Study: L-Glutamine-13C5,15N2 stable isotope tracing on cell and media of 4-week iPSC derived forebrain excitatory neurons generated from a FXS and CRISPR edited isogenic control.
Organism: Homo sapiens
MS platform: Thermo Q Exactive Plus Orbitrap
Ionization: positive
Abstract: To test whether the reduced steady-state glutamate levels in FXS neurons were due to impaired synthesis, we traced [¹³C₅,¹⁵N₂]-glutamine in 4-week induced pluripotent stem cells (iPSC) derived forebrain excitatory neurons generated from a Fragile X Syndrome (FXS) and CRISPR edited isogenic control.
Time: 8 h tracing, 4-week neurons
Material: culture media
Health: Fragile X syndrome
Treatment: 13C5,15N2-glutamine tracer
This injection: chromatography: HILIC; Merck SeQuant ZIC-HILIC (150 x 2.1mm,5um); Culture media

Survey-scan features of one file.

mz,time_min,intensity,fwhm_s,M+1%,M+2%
171.149,8.10,3.4e6,66,-,-
146.092,8.10,3.4e6,16,6,-
133.060,8.10,3.3e6,17,-,-
154.087,8.12,2.4e8,23,-,-
177.090,8.12,1.7e7,23,-,-
147.077,8.12,1.4e7,21,14,31
135.067,8.12,1.0e7,23,-,-
84.045,8.12,4.9e6,13,-,-
152.093,8.12,4.8e6,21,-,-
88.058,8.12,2.6e6,21,-,-
134.057,8.12,1.8e6,23,-,-
132.057,8.12,1.5e6,21,-,-
88.052,8.12,1.3e6,18,-,-
86.052,8.12,1.1e6,17,-,-
107.066,8.12,1.1e6,21,-,-
332.562,8.12,9.4e5,17,26,-
381.079,8.12,9.3e5,17,14,-
89.055,8.14,5.1e7,11,-,-
153.084,8.14,6.6e6,21,-,-
365.105,8.14,5.8e6,16,12,4
135.061,8.14,5.6e6,21,-,-
107.079,8.14,4.6e6,23,-,-
664.117,8.14,3.9e6,30,27,-
138.068,8.14,1.2e6,14,-,-
176.093,8.14,9.5e5,23,-,-
113.108,8.17,3.4e6,10,-,-
123.056,8.17,3.4e6,17,7,-
72.081,8.17,2.8e6,14,-,-
74.097,8.19,8.2e6,48,-,-
130.159,8.19,2.6e6,28,-,-
132.121,8.19,2.1e6,6,-,-
86.061,8.19,8.4e5,10,-,-
148.060,8.21,2.5e6,7,-,-
87.045,8.21,9.4e5,7,-,-
88.076,8.24,5.0e6,34,-,-
83.061,8.24,9.8e5,26,-,-
105.068,8.26,1.1e6,6,-,-
131.118,8.29,5.6e7,13,7,-
113.108,8.29,3.5e6,20,-,-
153.077,8.29,3.0e6,7,-,-
86.061,8.29,2.2e6,6,-,-
86.097,8.29,8.6e5,27,-,-
178.123,8.31,1.0e6,14,15,-
106.078,8.33,2.5e6,9,-,-
89.051,8.33,9.8e5,7,-,-
150.067,8.36,1.3e6,7,-,-
102.128,8.36,1.0e6,14,-,-
108.084,8.38,3.9e6,11,-,-
105.074,8.38,2.9e6,14,-,-
115.123,8.38,1.3e6,60,-,-
88.048,8.38,1.1e6,9,-,-
90.092,8.38,1.0e6,87,-,-
128.071,8.38,8.1e5,21,-,-
104.071,8.40,1.2e7,14,-,-
156.077,8.40,9.3e6,16,-,-
87.045,8.40,3.9e6,16,-,-
86.061,8.40,3.4e6,11,-,-
105.068,8.40,2.9e6,9,-,-
106.078,8.40,2.9e6,6,7,4
72.081,8.40,2.6e6,6,-,-
107.075,8.40,1.3e6,14,9,-
106.071,8.40,1.2e6,14,-,-
89.051,8.40,1.1e6,9,-,-
74.061,8.40,9.1e5,33,-,-
148.061,8.43,1.2e7,10,-,-
308.091,8.43,6.5e6,20,14,5
109.081,8.43,2.2e6,14,-,-
330.073,8.43,1.7e6,20,-,-
91.058,8.43,1.6e6,14,-,-
313.108,8.43,1.3e6,18,-,-
86.097,8.43,1.2e6,9,-,-
90.074,8.43,1.1e6,14,-,-
309.088,8.43,8.6e5,17,-,-
87.064,8.43,8.4e5,14,-,-
146.165,8.45,1.2e6,20,-,-
153.077,8.48,8.3e6,11,-,-
118.061,8.48,8.1e6,7,-,-
106.050,8.48,2.5e6,10,-,-
184.065,8.48,2.0e6,10,-,-
111.092,8.48,1.9e6,53,-,-
130.159,8.48,1.6e6,9,-,-
132.057,8.50,9.2e5,7,-,-
184.062,8.50,8.4e5,28,-,-
130.050,8.52,6.3e6,10,-,-
84.045,8.52,3.5e6,13,-,-
150.061,8.52,1.7e6,18,-,-
76.040,8.52,1.7e6,14,-,-
86.052,8.52,1.1e6,23,-,-
148.061,8.55,1.8e7,10,-,-
149.058,8.55,6.5e6,17,-,-
151.071,8.55,5.7e6,17,8,3
149.064,8.55,4.7e6,17,-,-
154.074,8.55,4.5e6,17,-,-
106.051,8.55,3.1e6,7,4,-
135.067,8.55,2.8e6,8,-,-
152.068,8.55,2.1e6,18,8,-
116.071,8.55,2.0e6,21,-,-
131.047,8.55,1.8e6,10,-,-
131.053,8.55,1.6e6,14,-,-
151.064,8.55,1.0e6,11,-,-
83.061,8.55,1.0e6,13,-,-
206.055,8.57,8.4e6,28,6,-
262.051,8.57,8.3e6,23,5,4
150.067,8.57,2.7e6,14,-,-
395.161,8.57,1.5e6,27,-,-
102.055,8.57,1.3e6,20,-,-
85.048,8.57,1.1e6,20,-,-
184.073,8.59,4.5e8,20,5,1
216.063,8.59,3.3e6,16,6,-
106.050,8.59,2.9e6,10,5,-
222.029,8.59,1.8e6,30,7,10
185.071,8.59,1.5e6,18,-,-
134.045,8.59,1.4e6,20,-,-
113.108,8.62,3.2e6,6,-,-
427.106,8.62,2.4e6,18,17,-
125.000,8.62,1.8e6,18,-,-
83.061,8.62,1.0e6,63,-,-
176.055,8.62,8.6e5,18,-,-
86.097,8.64,2.2e6,13,-,-
367.139,8.66,4.4e7,16,10,2
184.066,8.66,3.3e6,16,-,-
184.091,8.66,1.1e6,13,-,-
171.149,8.69,3.2e6,16,-,-
389.121,8.69,2.0e6,18,-,-
162.076,8.69,1.9e6,21,-,-
130.159,8.69,1.6e6,42,-,-
123.056,8.71,1.7e6,24,-,-
144.066,8.71,8.6e5,21,-,-
399.144,8.74,3.2e6,26,16,6
74.097,8.86,7.3e6,13,-,-
156.077,8.86,5.5e6,9,-,-
111.092,8.86,1.8e6,27,-,-
90.092,8.86,8.7e5,6,-,-
146.165,8.88,1.3e6,25,-,-
212.043,9.00,4.4e6,14,5,-
156.077,9.02,5.9e6,10,-,-
123.041,9.02,1.1e6,72,11,-
114.067,9.05,2.6e6,28,-,-
111.092,9.05,1.8e6,9,-,-
110.072,9.05,1.6e6,25,-,-
88.076,9.10,4.8e6,9,-,-
164.008,9.15,8.6e5,19,-,-
116.071,9.17,1.9e6,26,-,-
74.097,9.19,7.5e6,17,-,-
171.149,9.24,3.4e6,36,-,-
142.027,9.29,7.2e6,16,2,1
74.061,9.31,8.1e5,49,-,-
111.092,9.34,1.9e6,20,-,-
130.159,9.36,1.5e6,13,-,-
74.097,9.43,8.9e6,29,-,-
104.107,9.43,4.8e6,12,-,-
416.860,9.43,1.2e6,20,6,-
114.092,9.48,1.5e6,125,-,-
123.056,9.55,2.2e6,66,-,-
111.092,9.58,2.0e6,12,-,-
104.107,9.60,4.1e7,6,0,-
88.076,9.60,5.0e6,16,-,-
171.149,9.60,3.6e6,16,-,-
114.092,9.63,2.7e6,9,8,4
104.107,9.67,4.6e7,10,0,-
74.097,9.67,8.4e6,16,-,-
131.118,9.67,6.2e6,17,7,4
171.149,9.67,3.5e6,13,-,-
105.111,9.67,2.5e6,16,2,-
111.092,9.67,2.2e6,13,-,-
100.113,9.67,8.8e5,45,-,-
113.108,9.70,3.7e6,94,-,-
88.076,9.72,5.5e6,16,-,-
90.092,9.72,1.4e6,180,5,-
148.061,9.82,2.1e6,7,-,-
116.071,9.82,1.8e6,7,-,-
508.003,9.84,2.5e6,19,14,4
130.159,9.87,1.6e6,25,-,-
122.072,9.89,1.0e6,32,8,-
265.112,9.92,2.5e6,29,14,5
123.056,9.92,2.3e6,77,-,-
136.062,9.92,1.8e6,80,-,-
116.071,10.04,1.9e6,13,-,-
88.076,10.08,5.3e6,12,-,-
116.071,10.11,2.0e6,9,-,-
267.174,10.16,9.2e5,129,-,-
305.098,10.18,2.3e7,16,11,2
350.156,10.18,1.6e7,19,14,3
148.061,10.18,8.9e6,14,6,1
327.080,10.18,5.5e6,13,11,2
222.116,10.18,4.7e6,309,-,-
171.149,10.18,3.5e6,6,-,-
130.050,10.18,1.5e6,19,6,-
84.045,10.18,1.3e6,14,5,-
631.171,10.18,1.1e6,9,33,8
343.054,10.18,9.3e5,14,13,7
287.087,10.18,8.3e5,13,11,-
88.076,10.30,5.2e6,17,-,-
171.149,10.40,3.5e6,13,-,-
116.071,10.40,1.9e6,25,-,-
74.097,10.42,8.2e6,7,-,-
88.076,10.42,5.1e6,7,-,-
171.149,10.50,3.5e6,9,-,-
111.092,10.54,2.0e6,52,-,-
613.160,10.71,3.7e6,15,50,24
